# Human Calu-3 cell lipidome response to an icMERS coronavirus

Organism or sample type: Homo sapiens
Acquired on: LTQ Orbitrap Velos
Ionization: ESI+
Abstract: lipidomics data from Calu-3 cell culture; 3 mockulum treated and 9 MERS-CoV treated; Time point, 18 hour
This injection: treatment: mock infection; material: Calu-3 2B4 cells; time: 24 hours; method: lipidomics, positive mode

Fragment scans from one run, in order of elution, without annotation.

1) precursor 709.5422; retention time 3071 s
strong (>30%): 184.0727 185.0764
medium (5-30%): 186.0771
weak (<5%): 124.9994

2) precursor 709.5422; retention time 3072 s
strong (>30%): 183.9771 184.9455
medium (5-30%): 185.9603

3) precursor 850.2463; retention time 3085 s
strong (>30%): 651.5881
medium (5-30%): 355.0409 748.5854 749.5492 763.6089 815.2156
weak (<5%): 445.1250 503.0961 665.6686 791.5320

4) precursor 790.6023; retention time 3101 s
strong (>30%): 605.5935 649.5579 732.6018
medium (5-30%): 183.9926 603.5701 604.6133 692.4941 772.6563
weak (<5%): 731.7819

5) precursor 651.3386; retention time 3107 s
strong (>30%): 295.2076 321.9604 634.3124
medium (5-30%): 277.2661 341.2986 633.6130
weak (<5%): 595.3494 632.2310

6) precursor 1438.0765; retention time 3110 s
strong (>30%): 706.6512 732.6527
medium (5-30%): 720.6747 746.6669 889.6703 915.6973 1379.0984
weak (<5%): 733.6534

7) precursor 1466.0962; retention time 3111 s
strong (>30%): 732.7001 733.6655 734.6122
medium (5-30%): 746.6620 747.6701 748.6637 916.7400
weak (<5%): 915.7267 917.7019 1407.1243

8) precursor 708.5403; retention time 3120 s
strong (>30%): 184.0727
medium (5-30%): 185.0764 186.0771
weak (<5%): 124.9993

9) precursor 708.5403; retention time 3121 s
strong (>30%): 184.0053
medium (5-30%): 184.9987 185.9898

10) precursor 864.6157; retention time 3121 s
strong (>30%): 522.5226
medium (5-30%): 184.0726 256.2643 266.2831 284.2935 302.3039 540.5379 679.5696
weak (<5%): 146.9804 718.2087

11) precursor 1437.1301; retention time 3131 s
strong (>30%): 705.6802 732.5999 915.6375
medium (5-30%): 746.6137
weak (<5%): 705.0640 719.6935 916.7295

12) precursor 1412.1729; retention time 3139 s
strong (>30%): 705.7369 706.6742 888.7327 889.7227
medium (5-30%): 707.6474 890.7169
weak (<5%): 720.7134

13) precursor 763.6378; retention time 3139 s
strong (>30%): 184.0727 578.5203 665.4539
medium (5-30%): 185.0764 186.0771
weak (<5%): 577.5168

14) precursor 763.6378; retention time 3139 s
strong (>30%): 184.0274 578.5796
medium (5-30%): 524.4009 577.6562 665.5421
weak (<5%): 283.3256 705.5380

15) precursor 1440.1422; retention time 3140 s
strong (>30%): 705.7454 706.7062 707.6649 732.6670 733.6566 734.6486 915.7083 916.7161 917.6863
medium (5-30%): 918.6696

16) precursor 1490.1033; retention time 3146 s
strong (>30%): 732.5817 758.5875
medium (5-30%): 746.5863 772.6141 941.6527 1431.0028
weak (<5%): 915.6016

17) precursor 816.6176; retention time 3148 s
strong (>30%): 183.9565 629.6314 631.6345 757.6133 758.6423
medium (5-30%): 630.7596 633.6036 718.5522 798.7014 799.6699

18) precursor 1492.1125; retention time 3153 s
strong (>30%): 184.0727
medium (5-30%): 124.9994 185.0764
weak (<5%): 98.9837

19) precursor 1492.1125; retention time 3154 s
strong (>30%): 732.6535 733.6292 734.6128 758.6555 759.6267 760.6357
medium (5-30%): 747.6544 773.6799 774.6553 1433.0811

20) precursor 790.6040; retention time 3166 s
strong (>30%): 184.0228 605.6604 732.6630
medium (5-30%): 591.5920 604.6591 649.5833 692.5276
weak (<5%): 524.4725 603.6578 731.7478

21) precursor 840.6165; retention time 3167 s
strong (>30%): 655.6535 782.6915
medium (5-30%): 653.6212 654.6713 822.8621
weak (<5%): 629.7300 780.6619

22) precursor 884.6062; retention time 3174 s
strong (>30%): 504.4279 602.3917 824.5316 825.5156 866.7770
medium (5-30%): 476.3553 690.4292 826.6891 842.9578 849.8129

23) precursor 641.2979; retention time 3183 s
strong (>30%): 267.2574 340.0712 624.2476
weak (<5%): 249.2717 622.5955

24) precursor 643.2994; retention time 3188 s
strong (>30%): 267.2138 626.2574
medium (5-30%): 268.2301 269.2928 340.0404 341.1099 342.0742 624.8296
weak (<5%): 249.2968 359.4391

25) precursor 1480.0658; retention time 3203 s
strong (>30%): 720.6210 721.6387 722.6135 758.6237 759.6509 760.6508
medium (5-30%): 734.7111 735.6853 774.7283 1421.2144

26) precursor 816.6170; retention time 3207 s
strong (>30%): 605.5828 631.5930 757.5524 758.5871
medium (5-30%): 183.9769 629.6408 630.6101 675.7197 718.5644 799.6554

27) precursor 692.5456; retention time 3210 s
strong (>30%): 184.0728
medium (5-30%): 185.0765 186.0772 692.5508

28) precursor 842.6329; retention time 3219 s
strong (>30%): 183.9569 657.6378
medium (5-30%): 655.5417 656.6147 783.5845 784.6921
weak (<5%): 824.8124

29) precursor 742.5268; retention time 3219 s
strong (>30%): 184.0730
medium (5-30%): 146.9816 313.2732 314.2768 315.2792 537.4861 559.4684 601.5085
weak (<5%): 95.0851 600.5057

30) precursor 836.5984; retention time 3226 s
strong (>30%): 183.9709 651.5981
medium (5-30%): 184.9857 749.5193
weak (<5%): 185.9952

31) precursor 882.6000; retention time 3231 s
strong (>30%): 502.4314 795.5952 822.5839
medium (5-30%): 504.4530 600.4183 602.3926 626.4099 796.6281 823.7123 864.7258

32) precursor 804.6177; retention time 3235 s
strong (>30%): 184.0728 621.4827
medium (5-30%): 146.9815 605.5486
weak (<5%): 599.5007 745.4777

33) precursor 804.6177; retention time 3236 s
strong (>30%): 605.6174 745.5817 746.6410
medium (5-30%): 184.0060 621.5364 649.5911 744.6048
weak (<5%): 619.6630 761.5140

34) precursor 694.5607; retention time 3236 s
strong (>30%): 184.0728
medium (5-30%): 185.0764 186.0772

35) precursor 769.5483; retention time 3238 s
strong (>30%): 146.9814
medium (5-30%): 95.0850 184.0728 563.5010 564.5048 585.4834 586.4871
weak (<5%): 109.1008 147.9846 185.0764

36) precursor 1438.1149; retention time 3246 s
strong (>30%): 692.6244 746.6101
medium (5-30%): 691.7373 706.6293 747.5817 760.6400 929.6675
weak (<5%): 690.5876 875.6128 1379.0767

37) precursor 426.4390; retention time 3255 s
strong (>30%): 408.4628 409.4480
medium (5-30%): 170.2197 255.2034 259.2375 296.3656 338.2526 370.1447 371.1724 391.4149

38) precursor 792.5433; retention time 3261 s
strong (>30%): 651.6374
medium (5-30%): 184.0672 606.7143 607.6873

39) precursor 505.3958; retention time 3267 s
strong (>30%): 487.4206
medium (5-30%): 351.3221 363.4016 433.4888 445.3400 447.3889 469.4459 470.3949 488.4282 497.2223

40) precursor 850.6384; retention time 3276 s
strong (>30%): 651.5684 768.6038
medium (5-30%): 221.9118 566.2736 665.5616 749.5750 763.6161 791.5377 792.6242 832.6276

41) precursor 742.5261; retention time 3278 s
strong (>30%): 601.5541
medium (5-30%): 184.0042 682.5263 683.5197

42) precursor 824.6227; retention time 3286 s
strong (>30%): 639.6448 766.6555
medium (5-30%): 183.9958 625.6188 723.6669 742.7357 765.6367 806.7474
weak (<5%): 683.7294 726.7686

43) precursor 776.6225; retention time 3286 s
strong (>30%): 184.0728
medium (5-30%): 185.0766 186.0772 591.5306
weak (<5%): 187.0805

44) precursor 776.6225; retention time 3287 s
strong (>30%): 591.6209
medium (5-30%): 184.0256 577.6016 607.5867 635.6636 718.6501
weak (<5%): 717.6544

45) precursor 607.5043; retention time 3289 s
strong (>30%): 279.2917
medium (5-30%): 265.3063 266.2981 551.4084 589.5691
weak (<5%): 135.0177 261.2456 267.2769 277.3198 309.3308

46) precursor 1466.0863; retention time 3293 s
strong (>30%): 718.5995 719.6044 720.5856 732.6092 734.6473 746.6692 747.6863 748.6964 917.7510 918.6071

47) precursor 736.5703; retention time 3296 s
strong (>30%): 184.0729
medium (5-30%): 185.0765 186.0773

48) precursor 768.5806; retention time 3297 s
strong (>30%): 184.0372
medium (5-30%): 185.0275 627.6390 708.6268 709.5786
weak (<5%): 527.4488 626.6704

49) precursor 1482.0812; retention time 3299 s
strong (>30%): 716.6471 717.6575 735.7393 736.7504 741.7448 748.7919 765.7648 766.7575 767.6443
medium (5-30%): 764.8514

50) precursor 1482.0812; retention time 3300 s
strong (>30%): 716.5466 734.5209 735.6266 736.6772 740.6057 746.6098 747.5814 748.5912 764.6875 766.5770

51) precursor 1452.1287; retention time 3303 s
strong (>30%): 718.6321 719.5822 734.6431
medium (5-30%): 732.6222 733.8079 735.5957 748.6332 749.6244 917.6735
weak (<5%): 918.6748

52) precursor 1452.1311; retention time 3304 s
strong (>30%): 718.6987 734.6393
medium (5-30%): 717.9493 732.7068 735.6279 748.6501 917.6721
weak (<5%): 719.6680 901.7482 1393.1212

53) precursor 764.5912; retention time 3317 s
strong (>30%): 184.0729 185.0765 186.0773
medium (5-30%): 187.0807
weak (<5%): 124.9995

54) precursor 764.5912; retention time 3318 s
strong (>30%): 184.0266 185.0208 186.0329
medium (5-30%): 187.0419 705.5958

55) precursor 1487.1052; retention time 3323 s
strong (>30%): 718.4883 743.6552 744.7048 745.7084 768.9483 769.7029 782.6970 783.8315 810.0260 1443.8474

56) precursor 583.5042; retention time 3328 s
strong (>30%): 279.2143
medium (5-30%): 203.0549 267.2173 269.1649 277.2638 285.1783 425.4192 491.4816 509.5083 565.5117

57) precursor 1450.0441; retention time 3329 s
strong (>30%): 184.0727
medium (5-30%): 125.0002 361.2744 362.2743 700.2025
weak (<5%): 122.9949 144.0698 551.1650 1409.5771 1439.2980

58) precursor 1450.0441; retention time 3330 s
strong (>30%): 724.5664 725.6114 726.6008
medium (5-30%): 361.2922 362.3950 364.2762 365.2475 584.5977 947.8767 948.8180

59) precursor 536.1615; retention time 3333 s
strong (>30%): 149.0446 281.0505 299.0609 415.0360
medium (5-30%): 147.0654 221.0840 223.0633 326.9650 341.0171 344.9756

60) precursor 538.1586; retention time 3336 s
strong (>30%): 147.0653 149.0445 281.0503 282.0507 283.0474 299.0605 301.0582 417.0334
medium (5-30%): 300.0614 343.0147

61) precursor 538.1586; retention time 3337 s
strong (>30%): 505.1670 521.1134
medium (5-30%): 281.0451 283.0603
weak (<5%): 282.0472 504.3617

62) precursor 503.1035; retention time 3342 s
strong (>30%): 147.0653 149.0445 281.0503 299.0607 326.9648 344.9753 415.0356
medium (5-30%): 221.0838 341.0168 359.0277

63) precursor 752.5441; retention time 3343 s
strong (>30%): 364.2663 365.2713 366.2579 388.2911 389.2957 390.2976 391.2872 734.5928
medium (5-30%): 387.3049 392.2773

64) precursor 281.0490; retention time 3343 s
strong (>30%): 245.2948 246.2118 263.1081 264.2891
medium (5-30%): 149.1690 163.1800 193.1124 221.1595 265.1342 267.0706

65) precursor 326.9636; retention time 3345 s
strong (>30%): 251.0026 267.0977 309.3114
medium (5-30%): 175.0722 266.2636 274.3324 283.3141 298.3572 299.2026 308.3403

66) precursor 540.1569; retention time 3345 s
strong (>30%): 149.0445 151.0412 281.0505 282.0509 283.0477 284.0482 285.0449 301.0583 419.0317
medium (5-30%): 147.0653

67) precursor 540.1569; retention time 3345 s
strong (>30%): 507.1331 523.1197
medium (5-30%): 283.0147 285.0278
weak (<5%): 284.0263

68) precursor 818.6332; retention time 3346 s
strong (>30%): 183.9776 759.5963 760.6622
medium (5-30%): 552.5302 633.7349 677.7841
weak (<5%): 635.6912 677.1130 695.6534 758.5646

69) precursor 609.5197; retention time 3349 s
strong (>30%): 279.2074 305.2524 591.5345
medium (5-30%): 135.0332 269.2461 285.1369 311.2255 355.0204 517.4760 535.5475

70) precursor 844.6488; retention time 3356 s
strong (>30%): 785.5713 786.6345
medium (5-30%): 184.0663 659.6005 784.5638
weak (<5%): 660.7064 661.6136 826.8765

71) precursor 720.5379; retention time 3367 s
strong (>30%): 184.0727
medium (5-30%): 185.0762 186.0778 579.5241

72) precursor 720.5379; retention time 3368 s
strong (>30%): 579.6060
medium (5-30%): 183.9987 577.5925 578.6496

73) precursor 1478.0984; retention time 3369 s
strong (>30%): 692.5607 718.6663 760.5653
medium (5-30%): 730.7358 732.6865 744.6676 774.6547 786.6379 943.6174 1419.0405

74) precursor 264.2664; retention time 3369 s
strong (>30%): 246.2450 247.2624
medium (5-30%): 81.0974 82.0865 123.0464 135.0894 149.0729 166.1748 191.2165 245.2256

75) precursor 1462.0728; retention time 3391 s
strong (>30%): 577.6651 603.6600 718.5761 744.6472
weak (<5%): 732.7139 770.6855 1453.2102

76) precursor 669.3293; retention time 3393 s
strong (>30%): 295.2357 340.0031 652.3517
medium (5-30%): 277.2062 651.6849

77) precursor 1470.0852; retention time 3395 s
strong (>30%): 603.7889 604.7335 726.7296 727.7662 744.6876 745.7731 967.9240
medium (5-30%): 364.3369 965.2969 966.7655

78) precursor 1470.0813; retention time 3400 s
strong (>30%): 603.6752 726.6974 744.7385
medium (5-30%): 364.3001 744.0648 966.7872
weak (<5%): 578.5658 725.9789

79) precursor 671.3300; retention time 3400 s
strong (>30%): 295.2928 654.3019
medium (5-30%): 277.2706 296.2485 297.2989 340.1123 341.0099 342.0237 653.2081
weak (<5%): 654.9452

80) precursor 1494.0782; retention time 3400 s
strong (>30%): 603.5831 733.6979 734.7204 744.6176 750.4700 760.6599
medium (5-30%): 627.5786 762.7115 768.5063 774.7332

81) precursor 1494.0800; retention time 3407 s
strong (>30%): 604.5698 627.7423 628.7311 629.7762 727.6439 728.6072 752.7588 768.6905 769.7258 770.7303

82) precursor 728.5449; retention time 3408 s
strong (>30%): 363.2883 364.2914 365.2936
medium (5-30%): 366.2657
weak (<5%): 95.0849 266.2832 267.2867

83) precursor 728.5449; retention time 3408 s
strong (>30%): 364.3364 365.3015 366.2707
medium (5-30%): 363.3570 587.6124 710.6382
weak (<5%): 390.3711 669.6624

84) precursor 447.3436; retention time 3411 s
strong (>30%): 141.0508 289.1371 307.1970
medium (5-30%): 85.0621 99.1337 148.9499
weak (<5%): 288.0049 429.4031 430.9756

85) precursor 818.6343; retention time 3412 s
strong (>30%): 184.0727
medium (5-30%): 146.9814 613.5531 635.5347 759.5266
weak (<5%): 124.9994

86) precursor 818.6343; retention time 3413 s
strong (>30%): 759.5975
medium (5-30%): 183.9751 633.6767 677.6229

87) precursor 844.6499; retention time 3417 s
strong (>30%): 659.6818
medium (5-30%): 703.6767 785.6440 786.6856
weak (<5%): 826.8108

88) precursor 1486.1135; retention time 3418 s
strong (>30%): 718.6335 768.6831
medium (5-30%): 577.6134 627.6499 732.7908 767.7990 782.6617 901.7947 951.7195
weak (<5%): 1427.1227

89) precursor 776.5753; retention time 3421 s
strong (>30%): 183.9866 387.2473 390.2411
medium (5-30%): 184.9518 185.9574 416.3074 418.3036 758.5616
weak (<5%): 364.2642 591.5684

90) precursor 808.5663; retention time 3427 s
strong (>30%): 749.5015
medium (5-30%): 183.9513 625.5323

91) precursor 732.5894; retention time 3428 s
strong (>30%): 183.9980 591.6021
medium (5-30%): 577.5695

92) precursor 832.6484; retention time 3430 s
strong (>30%): 184.0728 649.5136
medium (5-30%): 146.9815 627.5292 773.5052
weak (<5%): 369.1577 369.2095

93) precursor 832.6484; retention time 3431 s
strong (>30%): 773.5896
medium (5-30%): 183.9871 633.7407 649.6809 772.7244 774.6875 789.5206
weak (<5%): 691.6091 709.5999 814.7967

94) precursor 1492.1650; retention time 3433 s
strong (>30%): 718.6547 774.6766
medium (5-30%): 732.6675 744.6644 745.6880 746.7012 747.6962 748.6588 788.6757 957.7186

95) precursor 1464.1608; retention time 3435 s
strong (>30%): 720.6550 744.6480
medium (5-30%): 718.6639 719.8649 734.6740 745.6414 746.6428 758.6529 927.6438 1405.1187

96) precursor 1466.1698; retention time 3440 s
strong (>30%): 720.7284 721.6996 722.6830 744.7060 745.6934 746.6876
medium (5-30%): 734.6385 759.7124 760.7964 1407.2172

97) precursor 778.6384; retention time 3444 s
strong (>30%): 184.0728 185.0764 186.0773
medium (5-30%): 187.0806 462.3335 490.3654 637.5128
weak (<5%): 124.9994 463.3359 719.4939

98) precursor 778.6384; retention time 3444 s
strong (>30%): 390.3112 637.6231
medium (5-30%): 184.0169 389.3628 391.2951 392.3336 393.3128 523.4367 593.7033 760.6553

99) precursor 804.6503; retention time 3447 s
strong (>30%): 184.0727
medium (5-30%): 95.0849 120.9656 124.9993 146.9812 185.0765 186.0771 341.3048 627.5328 649.5154

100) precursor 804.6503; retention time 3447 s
strong (>30%): 605.6237
medium (5-30%): 619.6484 745.5818 746.6796 747.5605
weak (<5%): 184.0004 649.5923 663.7227

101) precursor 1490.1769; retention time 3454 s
strong (>30%): 744.6658 746.6742
medium (5-30%): 745.6832 758.6512 760.7026 927.6730 929.7166
weak (<5%): 720.6513 770.6833 1431.1566

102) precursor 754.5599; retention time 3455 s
strong (>30%): 120.9655 164.0079 389.3035 390.3070 391.3100 591.5320 613.5141 711.4924
medium (5-30%): 365.2628 695.4941

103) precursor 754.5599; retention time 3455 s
strong (>30%): 364.2670 365.2593 366.2501 390.3042 391.3082 711.5161 736.6099
medium (5-30%): 389.3082 613.5636 695.5274

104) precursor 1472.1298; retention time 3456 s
strong (>30%): 722.7267 724.5187 726.7169 748.8011 749.7975 750.8036 751.9266 764.7922 1008.9412 1454.2655

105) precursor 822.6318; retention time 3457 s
strong (>30%): 183.9608 763.5739
medium (5-30%): 184.9311 639.5980
weak (<5%): 185.9689

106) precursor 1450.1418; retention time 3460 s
strong (>30%): 746.6537 747.6238 748.6183
medium (5-30%): 591.6666 704.7142 718.6332 724.6071 774.6112 929.7288
weak (<5%): 732.6399

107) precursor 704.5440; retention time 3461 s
strong (>30%): 364.3028 365.3134 366.3177 686.6375
medium (5-30%): 339.3295 340.3242 341.3267 685.7094
weak (<5%): 184.0175 391.3283

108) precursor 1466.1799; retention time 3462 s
strong (>30%): 720.7472 721.7079 722.6825 746.7512 747.7117 748.7023
medium (5-30%): 735.7106 760.7693 761.7442 1409.2466

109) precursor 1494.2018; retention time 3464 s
strong (>30%): 746.7541 747.7225 748.6973
medium (5-30%): 760.7134 761.7619 762.7394 930.7499 931.7577 1435.3577
weak (<5%): 929.7345

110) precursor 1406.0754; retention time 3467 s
strong (>30%): 364.2914 702.6127 703.6377 704.6349 926.8636
medium (5-30%): 339.3084 365.2779 562.6199 924.8282 925.9115

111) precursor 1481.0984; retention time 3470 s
strong (>30%): 721.7637 734.7305 735.7135 746.6904 747.7100 760.7157 761.7115
medium (5-30%): 720.7254 748.7308 779.7180

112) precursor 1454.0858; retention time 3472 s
strong (>30%): 364.2275 752.5603 753.5706
medium (5-30%): 389.2893 390.2537 392.2928 612.5913 702.5538 703.5817 975.8235

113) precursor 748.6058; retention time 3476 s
strong (>30%): 183.9846
medium (5-30%): 184.9734 185.9482

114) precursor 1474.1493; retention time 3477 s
strong (>30%): 629.8627 630.7480 746.6130 748.5741 770.4695 771.6705 772.6016
medium (5-30%): 631.5806 1082.0264 1431.1201

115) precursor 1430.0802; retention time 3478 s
strong (>30%): 390.2846 702.6157 728.5508 950.8248
medium (5-30%): 339.2873 364.2685 561.5636 587.5755
weak (<5%): 701.9556 710.6172

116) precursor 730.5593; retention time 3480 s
strong (>30%): 184.0727 339.2883 340.2917 341.2941
medium (5-30%): 293.3023 390.2756 391.2788 392.2823

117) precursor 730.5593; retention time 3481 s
strong (>30%): 390.3373 391.3418 392.3232
medium (5-30%): 339.3260 340.3339 341.3293 712.6595
weak (<5%): 561.7160

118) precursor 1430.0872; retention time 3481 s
strong (>30%): 390.2615 391.2693 702.5823 703.6168 704.6060 728.6426 729.6455 730.6288 951.9192 952.8661
